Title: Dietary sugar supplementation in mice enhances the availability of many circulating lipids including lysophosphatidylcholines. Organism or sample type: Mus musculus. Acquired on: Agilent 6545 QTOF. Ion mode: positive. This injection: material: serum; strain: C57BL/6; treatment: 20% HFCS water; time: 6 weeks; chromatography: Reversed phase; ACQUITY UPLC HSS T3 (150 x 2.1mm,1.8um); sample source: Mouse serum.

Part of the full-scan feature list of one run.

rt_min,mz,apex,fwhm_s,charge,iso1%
25.03,438.4,3.2e2,5,-,-
25.03,239.2,4.6e2,2,-,-
25.04,283.3,1.4e3,9,-,-
25.04,906.9,8.9e2,5,1,58
25.05,863.9,5.5e2,7,-,-
25.05,948.9,2.6e2,3,-,-
25.06,678.5,3.6e2,7,-,-
25.07,908.6,3.0e2,3,-,-
25.08,864.5,3.3e2,8,-,-
25.08,862.9,1.0e3,6,-,-
25.08,697.7,8.3e2,8,-,-
25.08,722.5,3.2e2,7,-,-
25.08,805.5,3.1e2,6,-,-
25.09,239.2,5.8e2,6,-,-
25.09,482.4,3.7e2,9,-,-
25.10,515.4,1.0e3,24,-,-
25.10,227.2,5.5e2,43,-,-
25.11,1043.0,6.7e2,5,1,70
25.11,1032.0,6.6e2,5,-,-
25.11,951.9,4.8e2,4,-,-
25.11,161.1,3.3e2,5,-,-
25.12,972.9,1.0e3,5,1,93
25.12,925.9,3.1e2,4,-,-
25.13,1031.0,8.1e2,5,-,-
25.13,974.9,4.4e2,3,-,-
25.14,1005.0,8.4e2,5,1,59
25.14,1195.1,6.5e2,5,1,92
25.15,670.7,1.4e3,6,1,40
25.17,283.3,1.3e3,13,-,-
25.19,952.6,3.0e2,4,-,-
25.19,526.4,2.8e2,6,-,-
25.20,980.6,3.3e2,7,-,-
25.26,722.5,2.8e2,4,-,-
25.27,836.6,3.1e2,6,-,-
25.28,529.4,6.2e2,31,-,-
25.28,628.4,3.1e2,3,-,-
25.28,700.4,3.0e2,7,-,-
25.29,438.4,3.0e2,5,-,-
25.30,515.4,1.3e3,18,-,-
25.30,788.5,2.9e2,5,-,-
